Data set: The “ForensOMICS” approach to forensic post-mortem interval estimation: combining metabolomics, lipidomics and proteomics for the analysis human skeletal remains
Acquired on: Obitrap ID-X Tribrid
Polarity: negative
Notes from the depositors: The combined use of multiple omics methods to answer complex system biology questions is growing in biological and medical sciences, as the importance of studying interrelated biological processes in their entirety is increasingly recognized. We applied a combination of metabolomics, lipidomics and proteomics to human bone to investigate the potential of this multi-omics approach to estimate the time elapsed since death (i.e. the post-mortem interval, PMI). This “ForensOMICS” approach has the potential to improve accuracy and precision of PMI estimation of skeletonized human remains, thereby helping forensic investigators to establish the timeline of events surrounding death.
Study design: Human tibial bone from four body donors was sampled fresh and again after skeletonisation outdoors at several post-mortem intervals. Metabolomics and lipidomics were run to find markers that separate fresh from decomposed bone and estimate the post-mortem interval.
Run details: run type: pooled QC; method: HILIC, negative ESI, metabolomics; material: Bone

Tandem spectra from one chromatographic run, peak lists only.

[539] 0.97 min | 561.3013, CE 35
- 112.985 : 100
- 216.159 : 38
- 217.231 : 39
- 233.116 : 32
- 240.103 : 36
- 388.820 : 37
- 450.999 : 42
- 482.854 : 40

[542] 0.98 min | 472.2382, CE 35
- 141.859 : 67
- 170.892 : 72
- 195.107 : 84
- 196.852 : 67
- 336.399 : 100

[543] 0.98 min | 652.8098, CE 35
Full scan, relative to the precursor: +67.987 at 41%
- 86.964 : 69
- 94.023 : 62
- 113.010 : 75
- 242.071 : 58
- 244.886 : 100
- 284.854 : 64
- 340.246 : 69
- 357.964 : 77
- 541.002 : 58

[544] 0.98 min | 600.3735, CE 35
- 75.875 : 93
- 85.969 : 98
- 121.964 : 99
- 129.906 : 87
- 289.707 : 100
- 314.780 : 97
- 407.855 : 92
- 595.056 : 91

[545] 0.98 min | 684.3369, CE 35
- 97.055 : 39
- 112.985 : 83
- 210.804 : 46
- 325.057 : 39
- 505.319 : 38
- 506.319 : 100
- 638.416 : 42

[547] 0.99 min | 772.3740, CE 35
- 100.933 : 24
- 115.920 : 28
- 141.049 : 22
- 158.975 : 30
- 159.994 : 21
- 162.110 : 21
- 181.859 : 21
- 192.928 : 20
- 236.760 : 22
- 269.716 : 21
- 272.009 : 26
- 358.224 : 25
- 462.283 : 82
- 551.811 : 25
- 590.406 : 27
- 594.381 : 100
- 651.215 : 27
- 726.476 : 65

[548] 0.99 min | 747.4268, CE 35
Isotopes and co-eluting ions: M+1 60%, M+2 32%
- 102.111 : 53
- 116.993 : 58
- 117.067 : 55
- 120.836 : 53
- 121.831 : 84
- 143.944 : 61
- 156.008 : 62
- 171.867 : 73
- 181.048 : 80
- 208.063 : 76
- 314.050 : 99
- 339.246 : 92
- 526.466 : 90
- 546.806 : 93
- 560.607 : 88
- 569.368 : 100

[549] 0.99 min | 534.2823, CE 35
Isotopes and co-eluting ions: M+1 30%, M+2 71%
- 79.059 : 93
- 151.961 : 89
- 244.115 : 100
- 327.676 : 100

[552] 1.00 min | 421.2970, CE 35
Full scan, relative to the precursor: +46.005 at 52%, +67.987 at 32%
- 74.026 : 28
- 89.024 : 100
- 98.097 : 26
- 119.079 : 26
- 119.874 : 28
- 121.932 : 35
- 148.956 : 41

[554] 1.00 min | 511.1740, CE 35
- 88.980 : 27
- 102.956 : 92
- 238.869 : 37
- 238.931 : 53
- 293.143 : 33
- 306.917 : 71
- 315.061 : 47
- 333.072 : 100
- 465.168 : 91

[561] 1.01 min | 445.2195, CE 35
- 68.995 : 32
- 104.953 : 8
- 111.937 : 4
- 112.985 : 100
- 123.043 : 5
- 273.808 : 5
- 365.218 : 5

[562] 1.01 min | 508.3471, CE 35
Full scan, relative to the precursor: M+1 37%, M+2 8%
- 81.048 : 75
- 133.862 : 88
- 277.084 : 83
- 286.826 : 90
- 295.328 : 83
- 375.076 : 100
- 417.184 : 99
- 490.674 : 83

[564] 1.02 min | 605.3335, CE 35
- 85.936 : 20
- 100.933 : 100
- 112.985 : 55
- 115.920 : 40
- 122.003 : 20
- 158.975 : 72
- 348.392 : 19
- 404.414 : 20

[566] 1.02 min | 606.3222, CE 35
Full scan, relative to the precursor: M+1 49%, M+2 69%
- 100.933 : 100
- 117.090 : 37
- 129.975 : 41
- 133.008 : 35
- 162.072 : 34
- 239.096 : 34
- 241.966 : 38
- 290.749 : 34
- 310.942 : 42
- 312.775 : 34
- 333.938 : 43
- 362.897 : 39

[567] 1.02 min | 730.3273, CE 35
- 100.933 : 18
- 115.920 : 20
- 121.979 : 20
- 128.045 : 17
- 163.901 : 21
- 307.911 : 17
- 462.288 : 100
- 552.338 : 93
- 594.384 : 40
- 684.437 : 89
- 727.987 : 17

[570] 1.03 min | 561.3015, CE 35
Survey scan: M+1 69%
- 112.985 : 100
- 121.966 : 46
- 166.018 : 43
- 211.975 : 46
- 213.113 : 42
- 261.282 : 41
- 317.198 : 46
- 323.318 : 42
- 440.345 : 46
- 453.394 : 43

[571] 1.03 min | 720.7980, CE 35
- 117.035 : 74
- 121.965 : 99
- 134.837 : 79
- 199.157 : 73
- 244.888 : 94
- 268.822 : 80
- 276.975 : 86
- 296.079 : 76
- 300.906 : 95
- 319.687 : 82
- 336.400 : 72
- 453.396 : 100
- 466.085 : 85
- 647.197 : 87

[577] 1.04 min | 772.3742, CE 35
- 100.933 : 27
- 121.985 : 14
- 138.987 : 15
- 147.042 : 19
- 158.974 : 58
- 184.789 : 22
- 192.071 : 17
- 199.199 : 20
- 201.125 : 19
- 202.821 : 18
- 220.052 : 20
- 220.063 : 19
- 241.980 : 20
- 370.446 : 22
- 404.121 : 21
- 462.284 : 95
- 594.381 : 100
- 726.477 : 70

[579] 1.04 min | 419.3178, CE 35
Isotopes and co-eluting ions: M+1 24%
- 89.024 : 100
- 126.994 : 20
- 148.956 : 26
- 346.253 : 27
- 357.282 : 31

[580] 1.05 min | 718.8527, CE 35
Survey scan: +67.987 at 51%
- 121.977 : 53
- 174.956 : 100
- 197.033 : 45
- 224.170 : 48
- 231.095 : 51
- 291.275 : 58
- 310.930 : 65
- 318.748 : 53
- 360.686 : 53
- 403.058 : 54
- 459.275 : 51
- 536.945 : 52
- 667.319 : 51

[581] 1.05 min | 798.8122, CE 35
- 89.024 : 20
- 95.056 : 22
- 105.116 : 31
- 110.015 : 26
- 112.985 : 59
- 142.185 : 32
- 242.000 : 48
- 254.916 : 100
- 265.961 : 46
- 285.851 : 45
- 562.292 : 53
- 591.769 : 58
- 645.715 : 55
- 693.173 : 50
- 706.008 : 51
- 716.039 : 54
- 771.619 : 52

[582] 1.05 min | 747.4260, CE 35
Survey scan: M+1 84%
- 95.101 : 33
- 104.113 : 37
- 119.021 : 46
- 121.947 : 52
- 248.246 : 63
- 274.818 : 65
- 275.834 : 100
- 278.843 : 63
- 302.144 : 61
- 330.380 : 65
- 596.808 : 70

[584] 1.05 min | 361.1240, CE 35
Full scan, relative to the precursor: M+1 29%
- 61.988 : 100
- 74.888 : 6
- 90.017 : 6
- 122.004 : 6
- 151.994 : 6
- 240.753 : 6
- 325.138 : 6
- 343.986 : 6

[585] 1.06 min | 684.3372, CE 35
- 112.985 : 56
- 121.968 : 41
- 181.793 : 37
- 256.107 : 40
- 377.363 : 38
- 448.107 : 34
- 506.321 : 100
- 638.414 : 39

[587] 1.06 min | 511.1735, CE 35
- 102.956 : 87
- 104.029 : 23
- 112.985 : 37
- 176.184 : 21
- 197.177 : 19
- 218.933 : 22
- 238.931 : 49
- 240.850 : 18
- 269.722 : 20
- 306.918 : 23
- 333.072 : 100
- 382.335 : 21
- 465.169 : 80

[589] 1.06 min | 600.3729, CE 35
- 108.909 : 91
- 121.978 : 100
- 315.793 : 68
- 345.106 : 72

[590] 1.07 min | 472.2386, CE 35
- 75.886 : 80
- 76.089 : 80
- 79.068 : 77
- 88.921 : 77
- 210.787 : 82
- 213.974 : 80
- 271.103 : 100
- 339.827 : 96

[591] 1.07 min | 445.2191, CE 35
- 68.995 : 38
- 85.868 : 4
- 104.953 : 13
- 112.985 : 100
- 118.103 : 5
- 140.187 : 5
- 243.151 : 5
- 422.333 : 6

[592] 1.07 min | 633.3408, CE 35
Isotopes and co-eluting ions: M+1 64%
- 178.201 : 81
- 269.149 : 80
- 321.903 : 78
- 427.221 : 91
- 470.160 : 100
- 590.255 : 81
- 608.872 : 100

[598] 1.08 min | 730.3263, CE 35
- 100.933 : 32
- 108.041 : 17
- 119.000 : 17
- 126.056 : 16
- 158.975 : 31
- 204.052 : 17
- 220.855 : 17
- 262.280 : 16
- 272.923 : 22
- 287.060 : 18
- 462.288 : 86
- 552.339 : 59
- 594.385 : 61
- 684.377 : 23
- 684.436 : 100
- 701.192 : 17
- 711.379 : 22

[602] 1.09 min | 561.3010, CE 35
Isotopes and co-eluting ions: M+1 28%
- 92.935 : 26
- 111.108 : 24
- 112.985 : 100
- 119.008 : 29
- 121.977 : 29
- 167.802 : 23
- 355.813 : 28
- 529.453 : 31

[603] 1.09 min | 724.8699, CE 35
- 112.985 : 82
- 211.259 : 40
- 248.900 : 100
- 278.327 : 44
- 331.969 : 42
- 335.979 : 41
- 384.876 : 82
- 416.229 : 43
- 452.863 : 76
- 454.185 : 49
- 507.362 : 51

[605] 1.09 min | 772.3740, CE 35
- 94.076 : 15
- 100.933 : 24
- 101.000 : 18
- 115.920 : 22
- 121.900 : 29
- 124.116 : 23
- 155.167 : 25
- 158.975 : 54
- 186.082 : 31
- 196.192 : 30
- 294.774 : 33
- 462.284 : 81
- 594.381 : 100
- 682.792 : 38
- 723.262 : 32
- 726.477 : 58
- 757.741 : 38

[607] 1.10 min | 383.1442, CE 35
- 84.008 : 50
- 122.054 : 54
- 124.960 : 52
- 170.901 : 48
- 178.897 : 73
- 246.884 : 100

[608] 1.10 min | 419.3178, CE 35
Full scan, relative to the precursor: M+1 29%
- 89.024 : 100
- 121.145 : 25
- 148.956 : 56
- 182.778 : 22
- 182.897 : 25
- 255.710 : 22
- 277.225 : 31
- 291.881 : 24
- 357.283 : 37

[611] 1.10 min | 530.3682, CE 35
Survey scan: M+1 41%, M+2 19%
- 84.009 : 94
- 105.915 : 81
- 130.080 : 81
- 133.068 : 69
- 162.038 : 78
- 193.124 : 100
- 196.155 : 82
- 203.244 : 69
- 225.162 : 82
- 263.138 : 82
- 359.086 : 80
- 359.799 : 75
- 430.944 : 78
- 463.946 : 87

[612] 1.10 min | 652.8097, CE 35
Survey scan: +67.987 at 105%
- 114.001 : 50
- 122.090 : 50
- 128.104 : 46
- 151.124 : 55
- 186.154 : 50
- 208.048 : 51
- 244.888 : 67
- 265.222 : 48
- 274.262 : 50
- 285.300 : 61
- 312.874 : 100
- 380.862 : 56
- 389.055 : 49
- 545.652 : 55
- 596.894 : 55
- 641.029 : 57

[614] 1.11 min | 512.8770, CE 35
- 81.978 : 90
- 122.006 : 89
- 172.941 : 100
- 278.143 : 90
- 284.950 : 98
- 292.115 : 89

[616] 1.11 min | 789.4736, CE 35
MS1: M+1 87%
- 114.071 : 57
- 117.981 : 62
- 121.916 : 62
- 165.912 : 72
- 189.133 : 87
- 260.006 : 84
- 362.037 : 74
- 583.511 : 100
- 620.992 : 84
- 688.955 : 84
- 757.930 : 83
- 766.145 : 80
- 775.380 : 87

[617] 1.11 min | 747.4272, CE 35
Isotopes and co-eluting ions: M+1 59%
- 86.040 : 36
- 94.119 : 39
- 103.016 : 46
- 109.107 : 53
- 121.838 : 92
- 168.182 : 64
- 185.819 : 68
- 217.251 : 78
- 237.830 : 86
- 247.824 : 87
- 292.159 : 92
- 383.971 : 100
- 397.841 : 81
- 611.717 : 75
- 646.503 : 88

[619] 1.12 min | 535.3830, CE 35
- 79.020 : 38
- 89.024 : 100
- 380.044 : 43
- 465.260 : 48
- 514.890 : 41

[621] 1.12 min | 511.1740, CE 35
- 88.118 : 15
- 97.968 : 15
- 102.956 : 76
- 112.985 : 38
- 121.966 : 18
- 123.845 : 17
- 165.971 : 17
- 216.788 : 15
- 223.901 : 16
- 304.180 : 18
- 306.918 : 19
- 315.061 : 25
- 333.072 : 100
- 380.892 : 15
- 397.323 : 16
- 465.168 : 62

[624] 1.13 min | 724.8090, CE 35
- 121.988 : 51
- 248.900 : 92
- 248.960 : 62
- 316.888 : 100
- 452.859 : 62

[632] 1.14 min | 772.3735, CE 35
- 100.933 : 26
- 115.920 : 27
- 118.073 : 21
- 158.974 : 51
- 201.098 : 30
- 264.181 : 37
- 280.161 : 31
- 285.687 : 34
- 368.707 : 33
- 445.525 : 36
- 462.284 : 100
- 594.381 : 73
- 726.477 : 75

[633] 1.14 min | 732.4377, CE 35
- 89.096 : 36
- 98.861 : 39
- 134.926 : 54
- 143.003 : 53
- 167.071 : 55
- 172.129 : 58
- 183.213 : 56
- 252.240 : 77
- 418.653 : 71
- 453.142 : 95
- 686.435 : 73
- 719.103 : 100

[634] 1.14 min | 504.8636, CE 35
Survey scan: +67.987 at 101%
- 70.947 : 45
- 111.084 : 52
- 164.927 : 100
- 174.955 : 54
- 175.219 : 51
- 178.781 : 51
- 182.880 : 54
- 191.936 : 54
- 240.851 : 75
- 311.867 : 55
- 333.279 : 52
- 336.381 : 54
- 366.084 : 53
- 377.019 : 59

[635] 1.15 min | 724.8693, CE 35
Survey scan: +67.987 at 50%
- 107.909 : 47
- 112.986 : 85
- 121.892 : 58
- 121.899 : 50
- 149.889 : 50
- 188.914 : 51
- 201.117 : 50
- 248.900 : 100
- 248.960 : 56
- 272.067 : 47
- 329.403 : 58
- 465.820 : 50

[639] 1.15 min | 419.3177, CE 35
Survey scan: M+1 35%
- 89.024 : 100
- 93.877 : 30
- 121.979 : 26
- 121.986 : 31
- 127.999 : 26
- 143.988 : 31
- 144.133 : 30
- 357.282 : 86

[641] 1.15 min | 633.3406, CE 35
- 86.102 : 81
- 105.850 : 83
- 107.037 : 82
- 109.867 : 88
- 130.834 : 92
- 137.859 : 84
- 142.103 : 83
- 147.987 : 78
- 192.229 : 85
- 223.941 : 85
- 272.060 : 88
- 419.827 : 93
- 443.297 : 100

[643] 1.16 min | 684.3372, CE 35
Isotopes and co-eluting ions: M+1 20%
- 87.085 : 25
- 112.985 : 76
- 127.974 : 29
- 195.133 : 30
- 298.016 : 30
- 309.232 : 29
- 376.775 : 30
- 505.318 : 40
- 506.320 : 100
- 638.412 : 44

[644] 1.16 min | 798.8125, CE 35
- 94.125 : 42
- 99.078 : 46
- 112.985 : 76
- 121.841 : 93
- 129.837 : 58
- 135.078 : 58
- 151.176 : 73
- 158.873 : 58
- 177.138 : 66
- 188.856 : 76
- 213.272 : 73
- 243.733 : 100
- 254.916 : 89
- 313.040 : 93
- 313.372 : 80
- 443.038 : 82
- 722.755 : 94
- 744.003 : 96

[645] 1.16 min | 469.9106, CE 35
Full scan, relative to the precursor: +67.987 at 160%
- 101.104 : 35
- 129.975 : 100
- 168.806 : 33
- 236.844 : 39
- 248.043 : 35
- 250.166 : 38

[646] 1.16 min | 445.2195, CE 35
- 68.995 : 38
- 83.918 : 5
- 87.051 : 5
- 95.975 : 6
- 104.953 : 7
- 112.985 : 100
- 212.000 : 5
- 218.821 : 6
- 329.033 : 5

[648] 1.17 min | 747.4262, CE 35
- 89.895 : 46
- 118.159 : 55
- 127.110 : 64
- 194.156 : 73
- 231.941 : 73
- 247.210 : 84
- 255.943 : 84
- 702.509 : 100
- 714.898 : 85

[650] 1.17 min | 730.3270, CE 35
- 99.083 : 15
- 100.934 : 31
- 117.932 : 15
- 120.126 : 16
- 139.135 : 15
- 158.975 : 24
- 254.714 : 15
- 462.288 : 76
- 487.556 : 17
- 492.459 : 16
- 552.338 : 66
- 594.387 : 48
- 676.303 : 18
- 684.437 : 100
- 721.365 : 16

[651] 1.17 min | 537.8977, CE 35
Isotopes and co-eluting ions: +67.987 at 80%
- 80.922 : 42
- 103.011 : 38
- 129.975 : 100
- 202.968 : 47
- 208.039 : 44
- 289.152 : 41
- 291.700 : 51
- 331.117 : 45
- 351.418 : 40
- 428.842 : 43
- 469.887 : 59

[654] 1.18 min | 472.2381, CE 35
- 67.093 : 83
- 78.880 : 88
- 144.859 : 100
- 164.035 : 91
- 463.974 : 88

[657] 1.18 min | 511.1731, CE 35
- 82.078 : 19
- 102.956 : 100
- 112.985 : 40
- 132.984 : 22
- 204.152 : 20
- 238.930 : 45
- 256.072 : 21
- 277.091 : 22
- 315.061 : 36
- 333.072 : 51
- 364.383 : 22
- 415.395 : 23
- 465.169 : 57

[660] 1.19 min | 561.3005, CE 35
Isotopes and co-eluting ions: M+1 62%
- 109.842 : 39
- 112.985 : 100
- 113.985 : 38
- 121.983 : 42
- 144.104 : 45
- 177.135 : 44
- 357.414 : 45
- 364.006 : 41
- 511.111 : 48

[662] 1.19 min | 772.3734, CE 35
- 89.877 : 8
- 96.953 : 9
- 100.933 : 17
- 115.920 : 16
- 122.002 : 16
- 125.914 : 11
- 150.973 : 16
- 158.974 : 32
- 167.169 : 13
- 216.044 : 19
- 228.218 : 16
- 258.287 : 16
- 297.019 : 16
- 436.780 : 17
- 462.283 : 53
- 594.380 : 100
- 726.477 : 50

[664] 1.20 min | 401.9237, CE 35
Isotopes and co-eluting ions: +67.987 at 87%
- 76.982 : 40
- 80.081 : 38
- 98.043 : 46
- 129.975 : 100
- 134.945 : 41
- 162.802 : 34
- 164.116 : 35
- 175.191 : 36
- 260.006 : 42
- 275.841 : 42
- 386.070 : 39

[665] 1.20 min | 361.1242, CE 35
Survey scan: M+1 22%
- 61.988 : 100
- 95.014 : 6
- 99.126 : 8
- 100.014 : 6
- 123.007 : 6
- 136.906 : 6
- 175.966 : 8
- 214.039 : 7
- 256.036 : 7
- 257.934 : 6

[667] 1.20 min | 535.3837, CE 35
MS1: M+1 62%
- 72.938 : 44
- 89.024 : 100
- 109.127 : 39
- 133.110 : 43
- 149.024 : 45
- 216.879 : 47
- 251.181 : 42
- 421.872 : 47

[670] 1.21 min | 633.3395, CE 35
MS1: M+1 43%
- 187.002 : 90
- 227.204 : 84
- 264.839 : 76
- 407.714 : 85
- 522.370 : 100

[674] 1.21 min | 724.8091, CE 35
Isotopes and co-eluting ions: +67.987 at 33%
- 85.122 : 83
- 112.117 : 70
- 131.999 : 74
- 233.165 : 75
- 248.900 : 95
- 286.723 : 89
- 353.738 : 73
- 384.877 : 100
- 430.420 : 76
- 435.032 : 79
- 606.543 : 73

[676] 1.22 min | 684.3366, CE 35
- 112.985 : 41
- 222.058 : 32
- 222.922 : 34
- 505.320 : 33
- 506.321 : 100
- 638.418 : 64

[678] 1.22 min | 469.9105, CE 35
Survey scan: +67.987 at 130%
- 69.094 : 33
- 129.975 : 100
- 163.067 : 33
- 176.961 : 30
- 326.009 : 39
- 394.453 : 39

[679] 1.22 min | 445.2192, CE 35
- 68.995 : 35
- 98.043 : 5
- 104.953 : 6
- 112.985 : 100
- 205.791 : 5
- 225.062 : 5
- 240.928 : 6
- 364.076 : 5
- 380.976 : 7

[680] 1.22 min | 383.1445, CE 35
- 84.009 : 96
- 107.901 : 61
- 121.901 : 55
- 178.897 : 100
- 246.883 : 60

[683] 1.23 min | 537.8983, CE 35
- 72.907 : 45
- 78.995 : 47
- 107.041 : 49
- 124.159 : 51
- 129.975 : 100
- 241.107 : 51
- 262.919 : 59
- 313.807 : 51
- 525.203 : 54
- 532.709 : 49

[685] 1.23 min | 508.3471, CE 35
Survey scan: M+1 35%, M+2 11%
- 88.955 : 91
- 98.090 : 84
- 121.049 : 85
- 180.035 : 90
- 200.865 : 86
- 241.242 : 100
- 263.289 : 92
- 293.747 : 92
- 300.214 : 90

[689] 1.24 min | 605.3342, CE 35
- 75.930 : 30
- 79.926 : 22
- 100.871 : 33
- 100.933 : 84
- 110.102 : 28
- 112.985 : 30
- 115.920 : 77
- 118.976 : 28
- 121.982 : 26
- 158.975 : 100
- 170.175 : 25
- 199.804 : 29
- 249.103 : 29
- 334.392 : 27
- 343.302 : 27
- 392.820 : 27
- 392.973 : 28
- 588.617 : 27

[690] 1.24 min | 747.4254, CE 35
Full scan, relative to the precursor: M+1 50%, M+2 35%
- 93.038 : 34
- 93.934 : 42
- 101.899 : 37
- 105.067 : 41
- 109.132 : 39
- 110.091 : 36
- 110.099 : 42
- 121.983 : 63
- 147.038 : 53
- 211.005 : 61
- 214.990 : 62
- 304.062 : 70
- 459.341 : 79
- 460.850 : 72
- 604.594 : 73
- 654.650 : 100

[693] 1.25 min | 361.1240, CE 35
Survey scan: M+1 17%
- 61.828 : 6
- 61.988 : 100
- 92.200 : 6
- 92.624 : 6
- 105.417 : 6
- 121.610 : 6
- 147.262 : 7
- 173.405 : 46
- 177.759 : 6
- 232.963 : 6
- 238.441 : 6
- 240.811 : 6
- 270.473 : 7
- 271.538 : 6
